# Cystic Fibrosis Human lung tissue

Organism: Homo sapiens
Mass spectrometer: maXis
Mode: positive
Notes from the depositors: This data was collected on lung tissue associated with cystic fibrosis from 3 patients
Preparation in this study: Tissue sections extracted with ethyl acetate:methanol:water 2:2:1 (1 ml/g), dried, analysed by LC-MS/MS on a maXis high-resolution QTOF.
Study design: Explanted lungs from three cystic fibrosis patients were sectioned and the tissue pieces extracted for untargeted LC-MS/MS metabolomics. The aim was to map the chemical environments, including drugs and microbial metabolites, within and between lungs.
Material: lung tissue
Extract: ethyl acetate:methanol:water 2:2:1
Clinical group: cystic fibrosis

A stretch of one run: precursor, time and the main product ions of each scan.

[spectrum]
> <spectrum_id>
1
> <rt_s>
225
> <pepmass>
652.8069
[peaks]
129.1024 <29>, 147.1127 <8>, 213.0878 <9>, 226.1177 <13>, 244.1286 <8>
258.1440 <6>, 276.1547 <5>, 344.1259 <6>, 544.2078 <10>, 652.8066 <100>

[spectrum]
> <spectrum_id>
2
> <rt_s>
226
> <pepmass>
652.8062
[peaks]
129.1023 <29>, 213.0861 <7>, 226.1181 <20>, 244.1305 <13>, 276.1547 <9>
389.2430 <6>, 415.1652 <9>, 544.2055 <11>, 585.2570 <6>, 652.8062 <100>

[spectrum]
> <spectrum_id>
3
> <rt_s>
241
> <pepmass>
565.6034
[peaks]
129.1023 <32>, 185.0909 <7>, 213.0872 <14>, 215.1395 <7>, 226.1192 <9>
240.1337 <11>, 262.1411 <9>, 344.1284 <9>, 409.2089 <7>, 565.6036 <100>

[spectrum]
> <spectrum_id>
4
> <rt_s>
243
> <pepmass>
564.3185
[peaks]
129.1019 <100>, 130.0859 <35>, 213.0881 <36>, 240.1339 <99>, 244.1309 <57>
344.1275 <34>, 345.1214 <32>, 391.1867 <32>, 409.2092 <61>, 564.3183 <52>

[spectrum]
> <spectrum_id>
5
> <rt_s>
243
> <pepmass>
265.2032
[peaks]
198.1561 <12>, 205.1618 <2>, 206.1722 <4>, 207.1603 <6>, 214.1697 <4>
235.1747 <15>, 244.1801 <43>, 245.1826 <4>, 256.2000 <6>, 265.2040 <100>

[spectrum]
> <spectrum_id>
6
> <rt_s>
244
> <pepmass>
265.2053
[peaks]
198.1567 <14>, 205.1644 <2>, 206.1721 <5>, 207.1615 <8>, 214.1678 <3>
235.1762 <14>, 244.1808 <54>, 245.1830 <2>, 256.1970 <3>, 265.2054 <100>

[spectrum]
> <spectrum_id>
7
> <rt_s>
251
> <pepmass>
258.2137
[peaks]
98.0960 <7>, 100.1111 <9>, 197.1361 <3>, 201.1139 <3>, 249.2059 <5>
258.2134 <100>

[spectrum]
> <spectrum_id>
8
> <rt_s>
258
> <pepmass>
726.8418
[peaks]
129.1037 <100>, 226.1199 <36>, 240.1360 <43>, 244.1299 <30>, 294.1824 <32>
344.1282 <13>, 415.1664 <15>, 544.2107 <31>, 657.2902 <13>, 726.8421 <40>

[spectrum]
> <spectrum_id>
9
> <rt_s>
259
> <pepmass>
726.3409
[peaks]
129.1025 <72>, 130.1056 <8>, 226.1190 <21>, 240.1351 <18>, 244.1297 <9>
294.1815 <12>, 544.2095 <10>, 545.2095 <7>, 723.3485 <7>, 726.3415 <100>

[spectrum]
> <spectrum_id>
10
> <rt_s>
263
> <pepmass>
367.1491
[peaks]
115.0772 <48>, 116.1106 <27>, 144.1018 <59>, 158.1131 <38>, 367.1509 <100>

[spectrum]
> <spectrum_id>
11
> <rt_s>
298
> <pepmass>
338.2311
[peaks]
105.0698 <58>, 106.0730 <11>, 134.0959 <22>, 146.0962 <16>, 188.1428 <100>
189.1447 <26>, 338.2292 <51>

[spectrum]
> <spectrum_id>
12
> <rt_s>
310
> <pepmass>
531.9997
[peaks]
143.0820 <100>, 160.0429 <15>, 302.1164 <5>, 359.1351 <10>, 518.1703 <19>

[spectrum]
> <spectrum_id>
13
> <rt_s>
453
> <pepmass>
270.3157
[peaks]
158.1907 <13>, 270.3163 <100>

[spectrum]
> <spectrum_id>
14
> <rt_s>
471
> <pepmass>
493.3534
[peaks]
104.1071 <12>, 124.9997 <7>, 184.0742 <100>, 313.2737 <5>, 478.3348 <9>

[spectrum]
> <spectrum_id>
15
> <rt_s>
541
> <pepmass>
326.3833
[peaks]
184.2066 <5>, 186.2236 <46>, 187.2251 <7>, 326.3816 <100>

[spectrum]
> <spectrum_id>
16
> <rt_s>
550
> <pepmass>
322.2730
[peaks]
186.2209 <100>

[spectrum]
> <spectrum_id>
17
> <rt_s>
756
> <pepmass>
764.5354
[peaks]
184.0743 <35>, 194.9985 <11>, 198.9722 <12>, 311.2620 <8>, 313.2764 <8>
339.2898 <10>, 575.5044 <100>, 576.5051 <52>, 577.5111 <23>, 762.6009 <20>

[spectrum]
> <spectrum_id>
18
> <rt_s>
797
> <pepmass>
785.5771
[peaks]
184.0741 <100>, 185.0767 <5>, 601.5042 <6>, 781.5553 <13>, 782.5452 <18>
783.5178 <8>, 783.5769 <9>

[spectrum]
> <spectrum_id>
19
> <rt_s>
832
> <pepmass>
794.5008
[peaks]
184.0740 <9>, 195.0031 <17>, 198.9728 <6>, 265.2507 <8>, 339.2891 <21>
459.2471 <6>, 603.5314 <100>, 604.5396 <33>, 605.5448 <9>, 794.5027 <9>

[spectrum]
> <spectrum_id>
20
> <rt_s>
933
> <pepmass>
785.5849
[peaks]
124.9973 <6>, 146.9804 <5>, 184.0738 <100>, 185.0746 <10>, 781.5482 <12>
782.5627 <17>, 783.5491 <7>

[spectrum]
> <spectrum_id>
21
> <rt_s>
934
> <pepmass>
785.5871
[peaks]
107.0869 <4>, 184.0743 <100>, 185.0764 <16>, 186.0801 <5>, 599.5019 <5>
781.5536 <19>, 782.5580 <15>, 783.5719 <11>

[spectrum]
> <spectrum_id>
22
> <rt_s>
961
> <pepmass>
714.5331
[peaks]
105.0702 <7>, 109.1026 <7>, 125.0002 <8>, 184.0748 <100>, 575.5039 <34>
576.5055 <10>

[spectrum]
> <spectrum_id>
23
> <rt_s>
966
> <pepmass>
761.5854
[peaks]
125.0005 <8>, 184.0734 <100>, 185.0766 <13>, 186.0770 <4>, 757.5567 <27>
758.5576 <21>, 759.5627 <6>

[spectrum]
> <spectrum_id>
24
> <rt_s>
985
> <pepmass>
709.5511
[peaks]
125.0012 <6>, 184.0738 <100>, 185.0769 <11>, 706.5385 <40>, 707.5408 <23>

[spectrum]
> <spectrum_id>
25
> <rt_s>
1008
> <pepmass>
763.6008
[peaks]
184.0727 <100>, 185.0757 <21>, 186.0756 <4>, 577.5146 <10>, 578.5040 <5>
706.5320 <6>, 759.5758 <19>, 760.5795 <16>, 761.5829 <6>, 763.6103 <6>

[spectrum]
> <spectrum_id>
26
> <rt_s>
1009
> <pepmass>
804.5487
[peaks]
146.9798 <6>, 184.0737 <100>, 185.0767 <5>, 804.5541 <13>

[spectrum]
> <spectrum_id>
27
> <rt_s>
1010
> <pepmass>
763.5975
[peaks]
124.9994 <7>, 184.0733 <100>, 185.0761 <17>, 577.5084 <13>, 706.5372 <7>
759.5731 <33>, 760.5649 <15>, 761.5815 <12>, 763.5898 <4>

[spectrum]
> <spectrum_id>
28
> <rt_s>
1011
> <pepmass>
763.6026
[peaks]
184.0732 <100>, 185.0775 <19>, 186.0788 <13>, 577.5220 <5>, 706.5452 <8>
759.5691 <23>, 760.5699 <18>, 761.5750 <6>, 763.5955 <5>

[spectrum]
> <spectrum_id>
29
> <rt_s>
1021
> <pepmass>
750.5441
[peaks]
146.9832 <100>, 184.0730 <47>, 361.2726 <17>, 549.4875 <48>, 571.4689 <26>
611.5435 <17>, 695.4676 <38>, 750.5466 <15>

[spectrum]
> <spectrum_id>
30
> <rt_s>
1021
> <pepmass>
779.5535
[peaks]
184.0746 <100>

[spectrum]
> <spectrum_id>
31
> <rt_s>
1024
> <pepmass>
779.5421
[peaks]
184.0740 <100>

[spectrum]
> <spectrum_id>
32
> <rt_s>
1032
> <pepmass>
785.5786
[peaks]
146.9809 <6>, 184.0724 <100>, 185.0766 <6>, 442.8640 <5>, 781.5546 <14>
782.5649 <29>, 783.5647 <18>, 785.5741 <8>

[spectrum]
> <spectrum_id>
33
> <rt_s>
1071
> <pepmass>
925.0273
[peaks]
677.9828 <7>, 789.9904 <10>, 922.0120 <100>, 923.0117 <35>
